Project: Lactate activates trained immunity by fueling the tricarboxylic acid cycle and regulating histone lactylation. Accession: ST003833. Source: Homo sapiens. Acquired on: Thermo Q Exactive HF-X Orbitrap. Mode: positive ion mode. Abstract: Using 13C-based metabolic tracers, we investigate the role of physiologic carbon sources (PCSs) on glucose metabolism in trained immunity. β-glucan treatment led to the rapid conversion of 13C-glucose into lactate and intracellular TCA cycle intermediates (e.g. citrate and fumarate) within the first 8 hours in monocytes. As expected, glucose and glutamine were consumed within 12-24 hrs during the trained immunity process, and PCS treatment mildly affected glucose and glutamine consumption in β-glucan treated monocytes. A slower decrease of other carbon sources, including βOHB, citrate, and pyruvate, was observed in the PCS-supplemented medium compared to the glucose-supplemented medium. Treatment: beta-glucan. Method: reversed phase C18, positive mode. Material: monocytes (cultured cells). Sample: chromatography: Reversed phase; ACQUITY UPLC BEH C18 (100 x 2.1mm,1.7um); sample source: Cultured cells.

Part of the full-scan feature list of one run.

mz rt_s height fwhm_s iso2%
179.1065 542 1.5e5 9 -
359.1976 542 1.4e5 7 -
375.1609 542 1.4e5 7 -
213.1636 542 1.3e5 14 -
167.1066 542 1.2e5 9 -
175.1480 542 1.2e5 12 -
231.1741 542 1.2e5 10 -
257.1896 542 1.0e5 9 -
165.0909 542 8.0e4 9 -
215.1428 542 5.6e4 7 -
171.1167 542 4.5e4 15 -
221.1898 542 3.0e4 43 -
211.1480 542 2.9e4 10 -
267.1927 544 2.8e5 7 -
227.2003 544 2.4e5 10 -
183.1379 544 2.0e5 7 -
173.9848 544 1.7e5 110 -
349.2131 544 1.5e5 9 -
209.1898 544 1.4e5 14 -
331.2235 544 1.2e5 9 -
342.3360 544 1.2e5 12 -
177.1637 544 1.0e5 7 -
259.1688 544 9.9e4 7 -
241.2159 544 9.8e4 32 -
217.1044 544 8.0e4 85 -
205.1585 544 7.6e4 7 -
392.3135 544 6.8e4 11 -
267.2678 544 5.0e4 32 -
365.2668 544 4.9e4 26 -
373.2341 544 4.9e4 15 -
244.2268 544 4.1e4 10 -
212.1644 544 3.9e4 11 -
370.3307 544 3.9e4 10 -
271.2051 544 3.3e4 11 -
213.9990 544 2.8e4 92 -
390.3207 546 1.8e5 7 -
311.2363 546 1.5e5 9 -
373.2941 546 1.4e5 14 -
207.1742 546 1.2e5 7 -
186.1488 546 1.0e5 80 -
279.1032 546 9.3e4 7 -
327.3364 546 8.0e4 7 -
383.3081 546 7.5e4 21 -
337.2351 546 7.4e4 9 -
245.2261 546 6.7e4 12 -
315.2315 546 5.4e4 11 -
173.0784 546 5.2e4 92 -
197.1536 546 4.6e4 13 -
346.2741 546 4.0e4 22 -
304.2992 546 3.8e4 14 -
336.9307 546 3.4e4 76 -
302.2687 546 3.1e4 11 -
247.2052 546 2.7e4 15 -
157.0836 546 2.6e4 80 -
324.2891 546 2.6e4 9 -
214.2164 548 3.1e5 7 -
311.2575 548 1.8e5 9 -
331.2835 548 1.5e5 14 -
284.3307 548 1.1e5 7 -
287.2364 548 8.9e4 7 -
368.3153 548 4.6e4 11 -
357.2412 548 2.7e4 16 -
320.2277 549 2.8e5 13 -
245.1897 549 2.6e5 7 -
314.2685 549 2.0e5 7 -
323.2499 549 6.4e4 7 -
227.1792 549 6.2e4 21 -
215.1793 549 4.5e4 23 -
253.2522 549 2.4e4 13 -
299.2576 551 3.1e5 11 -
304.2604 551 2.6e5 13 -
360.3232 551 1.9e5 13 -
229.1407 551 1.9e5 76 -
341.3044 551 1.7e5 13 -
339.3444 551 1.4e5 32 -
371.1006 551 1.3e5 15 -
335.2574 551 1.1e5 13 -
316.2841 551 1.0e5 7 -
328.2658 551 9.1e4 28 -
189.1637 551 9.0e4 23 -
205.1950 551 8.7e4 9 -
172.0944 551 8.6e4 65 -
326.2203 551 8.4e4 9 -
287.6251 551 7.8e4 13 -
240.1566 551 6.3e4 89 -
307.2257 551 6.2e4 34 -
330.2996 551 4.0e4 9 -
298.3463 551 3.7e4 14 -
217.1949 551 3.1e4 11 -
225.2211 551 2.6e4 22 -
345.1957 551 2.5e4 91 -
361.3128 551 2.3e4 21 -
322.9514 551 1.8e4 31 -
192.9722 551 1.6e4 9 -
293.2085 553 2.8e5 7 -
371.2551 553 2.6e5 7 -
271.2264 553 2.6e5 7 -
309.2419 553 1.6e5 7 -
269.2471 553 1.4e5 7 -
237.2211 553 1.2e5 7 -
211.2056 553 9.9e4 7 -
265.2522 553 9.9e4 17 -
333.2393 553 9.9e4 7 -
283.2052 553 6.9e4 9 -
190.0008 553 6.6e4 34 -
267.2316 553 6.6e4 23 -
231.1377 553 5.7e4 19 -
313.2519 553 4.6e4 8 -
223.2055 553 3.3e4 47 -
369.2786 553 2.8e4 9 -
346.2763 553 2.7e4 18 -
372.0994 553 2.4e4 7 -
394.3672 553 2.1e4 7 -
323.2571 555 2.8e5 8 -
274.6251 555 1.5e5 8 -
275.6251 555 1.3e5 8 -
365.2080 555 1.1e5 6 -
347.3148 555 9.5e4 6 -
266.6387 555 8.5e4 9 -
276.6228 555 3.8e4 9 -
237.0790 555 2.7e4 9 -
302.6282 557 7.1e4 10 -
341.2469 557 6.8e4 8 -
369.3501 557 3.6e4 21 -
337.2730 559 3.0e5 9 -
278.2473 559 2.7e5 8 -
361.2730 559 2.6e5 6 -
240.0992 559 2.4e5 12 -
200.2009 559 2.4e5 10 -
290.6273 559 1.9e5 4 -
354.2996 559 1.3e5 8 -
340.2839 559 4.7e4 26 -
301.6352 559 4.3e4 8 -
271.1247 559 3.5e4 8 -
198.0889 559 3.3e4 6 -
263.1356 559 2.3e4 6 -
274.6342 560 2.8e5 8 -
292.6070 560 1.5e5 10 -
289.6115 560 6.5e4 8 -
305.6427 560 3.3e4 8 -
310.6352 561 1.8e5 10 -
314.6288 561 1.1e5 10 -
373.2283 561 1.1e5 6 -
304.6626 561 8.3e4 6 -
296.6564 561 8.2e4 10 -
163.1116 561 5.8e4 10 -
309.1316 561 2.8e4 8 -
380.3362 563 2.9e5 10 -
363.3097 563 1.6e5 10 -
254.2474 563 1.2e5 5 -
258.6230 563 1.1e5 10 -
267.6093 563 1.1e5 10 -
298.6349 563 1.0e5 4 -
391.2698 563 7.3e4 4 -
284.6564 563 5.6e4 8 -
188.1280 563 2.6e4 28 -
258.1096 563 1.7e4 8 -
266.6091 565 2.3e5 5 -
286.6351 565 2.1e5 10 -
323.2573 565 2.0e5 7 -
317.2467 565 1.7e5 14 -
321.2818 565 1.3e5 7 -
385.2916 565 1.1e5 11 -
347.2556 565 1.1e5 9 -
272.6565 565 9.4e4 10 -
353.2674 565 6.9e4 9 -
271.2262 565 6.5e4 7 -
371.2268 565 5.9e4 5 -
278.6281 565 5.2e4 17 -
370.3670 565 4.2e4 15 -
396.3826 565 2.0e4 8 -
352.3201 567 2.7e5 9 -
371.2550 567 2.1e5 7 -
309.2205 567 1.7e5 9 -
285.2209 567 1.3e5 7 -
294.2422 567 9.6e4 5 -
213.1636 567 8.8e4 7 -
277.2160 567 7.5e4 9 -
328.2653 567 6.9e4 9 -
267.2102 567 6.8e4 7 -
369.2389 567 5.1e4 9 -
279.2507 567 4.6e4 12 -
239.2002 567 4.4e4 7 -
333.2392 567 4.1e4 11 -
249.1846 567 3.2e4 5 -
386.3619 567 2.9e4 7 -
319.2623 567 2.9e4 13 -
255.2103 567 1.7e4 11 -
314.6382 568 3.0e5 7 -
296.6654 568 2.8e5 7 -
312.1419 568 2.7e5 5 -
297.2401 568 2.2e5 7 -
268.6631 568 1.7e5 5 -
319.2835 568 1.6e5 7 -
283.6305 568 1.5e5 9 -
336.3101 568 1.4e5 11 -
313.1663 568 1.1e5 5 -
341.2653 568 9.6e4 9 -
341.2468 568 7.4e4 9 -
311.6427 568 7.1e4 11 -
